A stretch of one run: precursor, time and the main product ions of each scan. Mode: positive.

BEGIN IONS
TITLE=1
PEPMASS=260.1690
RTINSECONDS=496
57.071 11
82.076 15
91.052 20
118.920 19
119.087 49
121.105 15
132.096 15
133.107 24
137.061 12
146.098 40
159.021 11
160.090 25
177.057 12
178.126 16
189.070 14
189.111 24
192.057 11
204.141 16
216.078 19
217.100 23
219.108 19
232.088 13
244.117 36
245.110 36
245.122 100
245.137 19
246.121 21
246.132 18
END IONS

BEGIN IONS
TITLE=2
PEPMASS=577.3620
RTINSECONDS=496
73.060 28
141.131 51
237.138 30
240.246 33
253.243 34
259.170 30
276.131 31
312.205 27
313.199 27
326.221 30
328.217 26
347.149 32
351.179 38
353.277 44
406.189 43
428.717 34
471.296 38
492.299 33
498.329 65
516.376 31
523.149 27
524.858 80
531.068 30
537.221 41
537.310 43
555.659 37
560.248 80
577.363 100
END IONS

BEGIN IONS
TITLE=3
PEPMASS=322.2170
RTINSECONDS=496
70.077 32
107.052 45
113.097 27
119.094 100
122.028 33
122.094 27
134.084 23
135.114 23
153.084 26
159.116 26
160.999 34
171.061 37
175.151 23
198.887 71
202.095 33
210.135 29
222.142 27
225.172 24
237.141 24
240.076 28
240.104 37
243.062 32
244.982 26
247.154 34
279.043 25
282.146 34
282.188 47
304.234 29
END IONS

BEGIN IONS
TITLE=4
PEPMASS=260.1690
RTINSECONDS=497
119.084 33
119.093 32
128.069 11
133.001 11
133.105 30
135.080 12
135.125 21
136.932 14
150.099 12
152.112 18
161.082 10
169.103 12
182.108 9
189.075 11
190.070 12
201.045 10
201.173 9
202.924 10
204.147 11
213.153 22
217.080 11
217.104 15
229.182 12
230.095 13
231.115 33
244.105 29
245.110 13
245.125 100
END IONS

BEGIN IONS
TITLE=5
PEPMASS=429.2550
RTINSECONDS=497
69.078 48
104.994 47
121.107 38
123.119 44
133.104 55
135.040 53
149.097 53
156.084 48
176.073 79
202.135 41
230.116 42
235.151 41
255.072 58
257.137 42
275.195 55
292.130 100
306.184 42
315.202 53
327.159 42
331.148 61
351.136 58
369.238 50
370.241 65
371.233 53
383.300 85
383.693 58
387.232 55
389.232 61
END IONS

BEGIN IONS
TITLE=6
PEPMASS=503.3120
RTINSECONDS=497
107.088 38
169.097 34
174.095 38
181.126 41
204.922 38
237.164 45
265.165 38
267.171 38
268.099 34
271.203 47
273.153 37
277.184 51
282.184 32
321.750 49
322.228 34
323.137 34
329.145 53
335.160 98
337.171 69
346.141 45
355.232 36
367.215 32
411.133 60
413.182 36
441.340 37
442.320 60
459.323 45
469.324 100
END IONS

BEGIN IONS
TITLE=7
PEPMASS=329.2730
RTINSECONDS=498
82.068 16
96.974 12
106.094 20
119.084 11
121.037 18
135.088 15
149.076 12
153.099 12
163.021 12
168.145 14
174.071 12
189.075 19
203.109 13
216.192 13
226.165 14
230.128 17
237.078 19
238.977 12
241.134 25
245.216 15
248.065 13
269.201 25
271.132 13
275.195 19
277.224 19
289.161 100
312.136 11
312.272 24
END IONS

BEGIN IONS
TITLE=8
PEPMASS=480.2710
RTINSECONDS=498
87.050 24
89.062 26
105.072 37
121.065 100
134.066 32
147.078 30
165.090 26
194.121 34
208.000 22
212.158 31
228.142 33
269.145 34
291.173 24
314.689 22
315.752 22
321.272 29
337.186 26
359.301 37
361.199 26
395.167 35
403.303 27
419.283 26
436.181 24
440.741 22
445.329 22
447.282 37
463.294 40
480.277 78
END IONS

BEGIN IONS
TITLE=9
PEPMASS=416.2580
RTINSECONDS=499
123.080 52
123.117 58
127.050 38
143.059 100
146.072 38
172.120 37
178.031 41
186.146 48
193.186 38
195.077 80
221.120 39
221.150 48
221.162 73
253.144 44
265.176 92
271.065 42
274.195 48
327.105 37
334.834 48
335.138 67
335.183 51
336.027 49
355.980 38
358.280 44
370.107 52
373.236 51
375.226 37
416.260 100
END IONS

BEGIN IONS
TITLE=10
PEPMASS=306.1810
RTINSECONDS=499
95.050 40
106.031 17
120.082 29
121.067 21
124.038 92
124.046 49
131.083 28
137.089 17
161.088 15
163.048 23
163.160 17
164.992 17
170.071 16
181.053 15
187.048 20
187.150 15
190.132 20
192.140 100
193.060 15
218.108 29
218.127 34
224.111 20
251.167 20
260.168 19
261.151 15
271.147 15
277.187 21
286.187 19
END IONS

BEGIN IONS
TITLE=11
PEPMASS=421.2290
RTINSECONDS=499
117.079 12
119.087 7
121.106 9
123.125 6
147.113 7
149.029 10
165.122 7
180.099 19
183.175 9
223.101 14
223.112 34
237.167 5
240.151 7
245.114 5
295.242 4
334.127 4
335.153 5
335.183 100
336.180 6
361.243 4
381.166 5
381.179 5
381.206 14
403.243 12
403.259 6
403.341 9
404.234 9
404.364 5
END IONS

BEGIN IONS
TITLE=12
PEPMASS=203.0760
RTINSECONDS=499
79.055 4
91.049 7
91.055 7
95.023 8
95.082 5
103.059 4
104.060 4
105.027 5
105.069 4
109.100 6
113.969 9
116.064 10
117.070 4
120.079 4
129.068 12
131.086 100
132.086 5
132.092 5
143.075 5
144.087 4
148.074 5
151.057 7
161.137 4
174.125 5
175.141 4
176.071 5
177.061 10
203.074 11
END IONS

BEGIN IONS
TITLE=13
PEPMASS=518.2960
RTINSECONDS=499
106.047 3
179.100 3
180.089 8
184.074 100
185.083 9
192.115 4
202.110 9
203.186 5
205.092 4
227.093 4
275.209 9
279.162 7
291.190 5
343.225 4
349.223 4
356.234 3
365.287 4
379.139 5
407.234 5
408.978 4
419.242 3
421.319 4
424.312 3
427.208 5
433.253 4
497.949 7
501.376 4
518.291 14
END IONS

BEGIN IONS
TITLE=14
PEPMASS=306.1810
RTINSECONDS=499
69.074 6
80.049 9
81.071 12
97.099 7
106.031 25
106.062 9
118.058 7
120.081 16
124.035 13
124.043 42
131.091 6
143.111 6
148.038 6
148.114 9
167.002 5
178.126 6
192.140 100
201.150 8
202.073 7
204.148 13
207.121 6
218.120 37
263.102 8
265.171 9
273.011 9
289.194 11
291.174 7
291.217 7
END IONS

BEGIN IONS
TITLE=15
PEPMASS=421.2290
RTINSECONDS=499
79.057 10
93.068 7
137.102 7
161.138 8
180.090 9
180.099 12
180.108 13
189.067 10
215.142 9
223.102 28
223.114 26
241.125 7
254.210 14
256.184 9
316.193 9
335.182 100
335.207 9
336.185 17
340.130 10
362.264 21
362.312 12
363.193 12
363.232 8
363.255 15
375.296 8
381.211 18
403.255 28
403.296 7
END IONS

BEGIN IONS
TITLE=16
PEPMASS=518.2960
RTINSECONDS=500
99.073 4
137.064 10
167.074 4
184.075 100
185.076 11
206.124 5
209.127 6
221.155 5
224.242 9
229.164 8
244.993 5
289.161 5
316.114 5
333.222 7
356.201 8
385.160 4
403.223 5
405.205 4
408.228 5
418.275 6
425.301 4
436.703 4
461.272 7
462.121 9
463.271 5
464.307 6
465.220 5
468.752 5
END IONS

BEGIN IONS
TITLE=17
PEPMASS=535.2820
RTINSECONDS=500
174.028 38
181.079 60
246.185 37
253.198 42
257.204 38
266.216 40
321.173 48
325.170 38
335.205 35
359.108 55
367.182 94
377.133 38
387.208 48
389.299 38
397.215 37
405.290 55
413.040 40
413.192 43
416.306 48
455.241 60
461.093 100
468.750 37
476.310 74
491.271 40
495.290 86
499.360 57
517.324 37
518.242 60
END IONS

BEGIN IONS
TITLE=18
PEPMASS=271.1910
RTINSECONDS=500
68.058 46
81.073 24
109.108 22
129.075 22
146.071 37
146.102 38
147.068 22
149.078 27
160.118 40
171.124 22
185.121 50
186.127 69
187.136 46
199.104 79
199.136 47
200.066 59
200.149 100
201.112 27
201.168 26
231.195 24
242.098 22
242.187 46
243.116 25
253.181 29
256.204 37
257.130 23
257.210 45
271.194 28
END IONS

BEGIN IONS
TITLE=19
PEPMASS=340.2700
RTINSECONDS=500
71.049 34
84.045 34
93.069 66
107.049 34
120.044 31
123.079 34
131.085 54
136.119 89
143.978 34
175.083 59
187.155 31
189.133 31
191.055 39
191.182 31
195.072 100
201.057 31
224.132 79
235.177 50
241.064 30
241.124 31
241.193 30
248.209 33
258.227 30
280.131 37
294.187 34
308.229 31
321.217 60
322.224 33
END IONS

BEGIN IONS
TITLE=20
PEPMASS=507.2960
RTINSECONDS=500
108.049 9
118.075 10
121.067 17
165.060 12
169.104 16
176.088 10
212.158 44
225.128 9
250.889 13
277.172 9
279.104 19
281.064 10
283.054 11
289.193 11
295.182 10
321.161 10
325.081 10
337.150 9
338.136 10
380.173 9
447.229 17
447.291 18
467.319 100
468.288 18
489.291 17
489.312 17
490.266 22
505.589 21
END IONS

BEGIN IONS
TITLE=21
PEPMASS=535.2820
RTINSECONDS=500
82.071 10
115.053 9
121.104 9
134.089 10
135.118 10
163.110 9
169.082 9
175.077 13
183.172 9
185.100 11
221.149 10
245.068 10
252.110 14
326.107 9
343.280 17
349.169 15
365.112 16
368.918 9
370.060 11
419.205 10
449.047 13
476.309 10
476.414 11
481.222 12
495.303 38
495.335 31
499.325 10
535.283 100
END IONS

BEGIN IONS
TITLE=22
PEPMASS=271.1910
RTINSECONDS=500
85.071 20
93.073 23
132.081 21
143.084 29
144.087 18
145.100 32
146.098 39
148.084 21
169.108 20
172.049 20
172.102 22
172.109 29
173.083 39
187.138 18
189.138 21
198.131 31
199.129 58
200.136 24
211.130 27
211.145 28
213.137 26
213.159 22
215.145 29
220.103 39
229.181 30
242.193 95
253.172 100
257.222 26
END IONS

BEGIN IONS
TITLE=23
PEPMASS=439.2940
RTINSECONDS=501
119.090 21
147.122 27
149.136 15
163.017 19
173.128 23
177.137 48
185.159 100
205.168 25
207.090 16
225.160 17
228.196 21
230.170 18
243.173 21
243.180 53
243.192 17
257.200 18
269.192 17
271.200 14
309.225 14
319.231 30
323.240 20
353.203 24
397.367 15
421.277 17
421.309 30
422.250 22
422.314 15
439.294 28
END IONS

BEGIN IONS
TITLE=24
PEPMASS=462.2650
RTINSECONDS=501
91.054 12
112.035 14
180.108 6
201.049 6
227.138 7
230.097 11
240.037 6
245.182 6
251.128 16
258.080 7
265.123 10
296.751 9
317.743 7
320.056 9
320.273 7
321.115 13
349.214 100
375.281 7
376.209 7
379.133 7
401.312 17
403.193 7
403.246 9
408.503 8
411.229 10
415.287 8
416.269 10
422.230 9
END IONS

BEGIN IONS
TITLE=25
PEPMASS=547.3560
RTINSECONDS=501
121.104 26
122.110 26
253.053 26
281.084 39
281.195 56
282.073 40
293.173 39
295.019 25
295.119 32
311.115 43
332.163 25
345.147 31
352.132 29
384.035 31
403.197 25
403.670 49
418.234 26
419.152 92
420.222 31
441.102 33
485.330 27
498.320 52
504.210 27
506.262 29
507.277 100
529.182 27
529.269 35
529.309 45
END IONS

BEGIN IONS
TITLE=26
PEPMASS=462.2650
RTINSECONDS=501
100.111 16
117.030 21
131.088 20
133.109 28
155.087 35
155.112 65
192.153 17
209.119 33
218.121 19
263.102 28
284.246 25
293.065 25
311.168 20
312.177 22
317.204 30
326.264 18
344.128 19
349.202 57
349.216 100
350.213 33
357.133 28
406.228 28
416.319 19
421.103 17
421.166 26
421.265 28
427.300 28
444.299 20
END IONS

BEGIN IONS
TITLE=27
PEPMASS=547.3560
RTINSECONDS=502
70.065 44
109.040 52
113.099 78
201.160 47
209.113 45
211.089 47
217.131 39
219.152 86
243.129 48
271.181 88
293.166 56
319.159 41
346.236 48
384.770 75
393.134 44
419.157 73
441.207 47
475.165 42
485.283 45
486.314 44
489.291 48
493.214 42
502.173 47
502.910 67
506.351 41
513.330 58
529.447 73
532.946 100
END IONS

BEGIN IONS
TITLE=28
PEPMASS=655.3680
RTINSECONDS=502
108.058 14
133.088 70
136.072 15
177.108 33
313.174 16
321.250 15
346.072 29
347.105 21
351.181 23
364.940 14
369.242 16
379.175 15
393.185 14
423.198 29
436.112 14
459.283 25
479.353 100
480.358 32
480.371 31
519.162 16
546.052 16
583.343 17
591.344 20
592.350 21
594.248 20
622.396 14
624.165 14
639.310 14
END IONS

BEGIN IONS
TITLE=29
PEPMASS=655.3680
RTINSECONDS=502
89.058 30
105.070 65
131.088 44
131.889 29
133.087 62
156.105 42
172.073 43
177.109 44
221.135 32
229.047 62
230.056 36
255.163 53
269.155 56
269.166 76
299.198 33
337.174 36
363.162 23
413.127 47
413.893 67
419.253 23
438.178 27
447.279 22
479.346 100
479.360 30
481.350 24
507.257 23
557.336 29
593.478 30
END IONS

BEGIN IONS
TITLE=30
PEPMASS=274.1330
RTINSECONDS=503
91.055 49
103.051 27
103.060 28
105.067 93
105.078 55
107.085 26
119.088 51
147.026 42
150.917 26
153.075 28
155.085 27
156.091 31
157.077 29
157.095 37
160.057 53
188.110 51
190.076 41
192.081 27
206.070 30
210.087 27
215.076 49
230.093 41
244.118 96
245.124 36
258.133 94
259.130 100
259.137 38
271.206 35
END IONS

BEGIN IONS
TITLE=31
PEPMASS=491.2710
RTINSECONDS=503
115.080 21
162.137 17
174.043 23
219.059 16
223.130 20
259.137 17
275.171 17
278.143 14
279.196 23
315.233 14
319.159 44
323.089 16
323.192 43
340.290 25
349.285 18
351.181 100
389.280 39
399.052 31
403.252 32
405.206 18
413.136 16
415.138 16
415.500 20
424.273 15
431.238 15
446.326 26
482.051 16
491.275 95
END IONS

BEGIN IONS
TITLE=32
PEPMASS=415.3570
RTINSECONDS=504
119.078 48
119.087 58
133.073 30
149.024 20
160.103 19
166.127 23
169.015 22
176.074 22
209.102 24
215.078 26
229.063 27
231.143 35
235.190 24
245.161 44
265.196 21
275.133 28
289.131 28
291.162 27
296.287 33
296.297 100
302.156 23
303.204 41
341.914 20
360.191 31
370.256 27
375.238 37
375.251 47
398.348 20
END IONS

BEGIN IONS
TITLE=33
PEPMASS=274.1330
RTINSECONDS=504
81.073 35
93.071 21
105.069 69
107.087 19
119.087 25
131.090 29
133.100 31
134.106 27
150.099 18
153.092 23
160.108 27
161.048 18
161.134 28
163.113 30
169.098 27
191.069 23
191.084 45
204.088 39
212.151 21
216.176 25
233.121 31
245.118 28
245.126 18
257.196 26
258.134 28
259.133 80
259.145 100
260.138 27
END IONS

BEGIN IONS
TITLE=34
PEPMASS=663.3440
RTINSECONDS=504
149.026 82
188.858 51
209.111 53
221.044 50
239.119 35
265.105 100
266.111 62
283.112 37
291.109 44
337.168 74
351.254 38
356.769 41
359.196 40
367.189 38
382.250 41
398.129 47
422.147 54
435.213 68
445.283 38
549.418 43
565.257 40
567.328 47
590.147 49
606.327 72
618.318 65
623.703 51
628.281 47
643.680 82
END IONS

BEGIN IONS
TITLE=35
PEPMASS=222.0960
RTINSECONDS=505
68.996 3
79.057 3
88.004 4
91.055 2
93.070 4
97.003 2
97.975 4
99.935 2
107.085 3
116.057 3
121.032 2
121.103 2
122.110 8
125.020 2
129.072 2
140.902 2
155.079 3
180.079 2
180.104 2
191.075 2
192.083 6
193.088 7
194.095 10
194.109 9
204.078 3
206.087 2
207.106 100
208.108 3
END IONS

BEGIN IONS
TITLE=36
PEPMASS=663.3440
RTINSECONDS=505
135.065 3
152.107 3
161.066 3
193.127 2
207.066 3
215.087 3
247.092 3
277.064 3
308.030 3
310.143 4
351.228 6
361.192 3
377.273 3
389.209 3
391.322 3
398.156 3
431.047 3
450.241 3
471.178 11
513.814 3
543.184 3
569.336 3
573.808 6
593.174 5
619.219 2
623.324 3
657.350 3
663.353 100
END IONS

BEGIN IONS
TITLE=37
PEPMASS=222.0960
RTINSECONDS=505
98.983 8
107.091 15
109.099 5
110.055 4
128.064 10
140.967 5
143.892 7
147.005 5
161.110 4
165.067 11
166.088 4
168.082 4
179.082 5
179.093 10
180.092 5
181.102 5
192.090 5
193.055 5
194.096 19
195.094 5
195.102 4
206.016 11
206.088 8
206.104 15
206.120 4
207.104 100
207.118 34
208.110 40
END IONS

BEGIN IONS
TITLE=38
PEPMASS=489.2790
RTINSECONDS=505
105.066 51
107.086 75
135.007 62
151.127 62
154.053 42
184.080 53
195.049 45
203.086 40
217.055 43
219.132 77
239.063 43
240.269 98
241.158 45
279.127 58
280.186 40
288.154 74
306.215 58
331.091 49
331.181 43
352.083 47
357.212 40
365.197 57
367.133 51
425.063 47
429.264 100
446.265 42
454.179 42
471.309 45
END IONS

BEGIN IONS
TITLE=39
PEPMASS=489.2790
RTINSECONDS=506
107.051 4
124.075 4
125.092 5
137.099 5
143.041 5
161.131 5
171.117 6
173.093 7
195.041 5
232.219 16
262.194 5
282.239 6
290.247 7
359.193 10
363.229 4
367.084 9
396.190 6
402.033 6
407.177 4
426.234 5
427.245 4
428.263 5
429.189 5
449.166 4
449.200 5
471.312 5
473.286 5
489.285 100
END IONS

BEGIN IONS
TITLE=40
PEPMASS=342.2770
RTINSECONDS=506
77.038 3
105.034 41
112.112 5
117.076 4
135.080 22
135.087 10
145.065 9
173.062 100
205.089 4
209.137 7
225.151 3
235.064 3
261.153 5
265.124 3
END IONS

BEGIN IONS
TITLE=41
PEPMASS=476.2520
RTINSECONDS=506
121.105 36
139.119 49
154.122 26
155.150 25
163.111 40
164.936 26
203.107 32
225.038 29
266.125 29
267.156 29
290.087 40
301.201 26
318.254 31
333.236 33
335.268 100
352.217 27
354.102 41
372.112 31
377.085 31
377.106 88
378.111 59
392.216 44
394.113 44
394.125 42
405.201 31
419.254 29
435.226 60
441.250 51
END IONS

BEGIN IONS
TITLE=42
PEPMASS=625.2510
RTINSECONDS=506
81.074 4
174.120 4
225.079 3
246.102 3
261.197 3
326.148 5
363.124 3
383.225 3
385.188 6
387.196 6
396.251 3
418.182 3
443.285 3
454.179 6
471.177 11
471.191 4
472.187 100
473.180 12
473.201 14
495.342 6
503.251 3
527.318 4
554.385 3
566.250 3
571.830 3
579.084 6
607.421 5
625.245 5
END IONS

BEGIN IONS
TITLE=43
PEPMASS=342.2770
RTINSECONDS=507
69.044 3
77.042 5
79.063 2
91.059 2
105.034 49
112.110 4
117.074 2
131.055 4
135.073 4
135.083 22
143.100 4
145.065 6
167.086 2
173.061 100
173.096 2
174.063 4
205.079 2
209.137 9
221.152 3
225.947 2
227.145 2
234.155 5
255.134 7
255.149 2
258.064 2
264.158 2
265.132 4
277.809 2
END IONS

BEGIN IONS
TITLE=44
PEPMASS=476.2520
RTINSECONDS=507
99.984 28
147.119 28
150.145 96
171.118 30
189.151 32
221.125 28
227.090 37
229.183 44
245.196 32
266.088 34
277.147 48
281.078 30
281.133 30
285.041 68
309.212 30
319.157 56
335.262 48
349.201 44
353.100 32
363.223 28
366.747 100
377.094 82
394.134 95
396.120 28
436.205 43
458.245 41
458.280 29
476.256 38
END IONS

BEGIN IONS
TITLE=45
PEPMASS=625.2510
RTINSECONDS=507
137.097 8
151.031 6
170.111 7
177.091 7
189.168 7
280.198 11
283.152 7
294.089 7
300.168 7
321.069 10
347.217 11
370.170 8
384.181 7
394.364 25
419.227 9
452.216 7
454.177 8
464.303 9
467.242 7
471.173 19
472.187 100
472.216 7
473.193 18
526.767 8
586.257 10
594.271 11
594.853 17
608.316 9
END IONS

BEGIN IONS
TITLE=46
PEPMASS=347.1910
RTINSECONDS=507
91.059 24
121.098 17
131.086 69
138.957 17
145.109 22
147.109 18
150.053 32
150.065 54
161.015 19
176.120 34
177.074 18
179.979 20
193.123 20
201.137 20
208.181 21
227.112 20
240.262 18
247.104 100
247.121 19
247.183 42
248.193 43
256.260 18
265.120 27
265.129 21
266.182 22
307.162 36
322.825 21
329.175 20
END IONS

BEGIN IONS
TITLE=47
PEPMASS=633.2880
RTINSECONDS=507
130.021 50
193.089 36
207.064 71
216.079 37
221.127 70
229.081 37
238.073 53
267.126 39
278.211 41
296.281 47
313.141 37
329.206 64
337.128 44
361.000 39
401.465 59
449.719 46
453.156 43
466.700 44
477.325 39
529.215 100
543.067 49
545.267 37
547.352 40
557.287 67
572.295 60
615.387 66
616.296 37
617.249 41
END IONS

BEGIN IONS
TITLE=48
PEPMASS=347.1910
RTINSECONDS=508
96.011 13
107.094 36
119.089 18
121.104 21
135.084 16
141.137 23
147.121 12
171.150 18
177.126 20
179.145 17
198.091 12
218.131 12
223.190 16
240.266 20
247.109 100
252.133 16
256.267 13
266.146 12
275.108 16
307.144 15
307.161 12
307.217 12
319.232 13
328.973 13
329.184 38
329.198 54
329.252 20
330.199 27
END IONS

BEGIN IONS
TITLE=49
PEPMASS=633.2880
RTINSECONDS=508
121.096 25
126.056 33
132.104 53
137.058 27
140.074 42
149.073 73
171.099 25
207.067 27
221.147 100
243.757 25
262.190 28
315.187 25
335.259 80
375.210 32
375.272 28
433.231 32
441.666 40
454.378 42
501.091 41
511.385 50
543.250 32
549.357 64
551.143 30
572.795 37
584.366 27
590.307 42
594.214 36
615.180 34
END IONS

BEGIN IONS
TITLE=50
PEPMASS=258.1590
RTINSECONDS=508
84.091 39
91.053 31
107.086 48
110.104 32
118.084 46
123.085 41
131.083 61
131.095 58
132.087 52
137.139 45
145.101 69
153.105 40
160.076 32
161.093 29
171.044 35
174.089 41
182.112 40
202.121 32
203.127 30
214.060 29
215.087 41
225.145 35
225.157 38
227.085 32
230.164 100
240.171 30
241.193 62
243.158 59
END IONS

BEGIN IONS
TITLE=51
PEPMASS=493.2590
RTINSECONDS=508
72.079 8
103.053 8
120.081 64
120.091 8
171.150 27
174.129 8
198.018 4
199.144 24
200.143 7
219.152 100
220.144 4
220.165 5
229.137 5
241.190 6
247.146 73
260.082 7
267.148 35
267.158 39
268.143 4
268.157 10
292.171 5
295.140 27
295.154 10
301.195 12
337.186 5
394.223 5
419.211 6
453.232 4
END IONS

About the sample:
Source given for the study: cover crops
Preparation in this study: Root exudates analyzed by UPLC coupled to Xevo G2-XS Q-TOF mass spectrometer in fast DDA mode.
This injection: material: root exudate
Title: CoverCrop RootExudates LCMS/MS DDA
Repository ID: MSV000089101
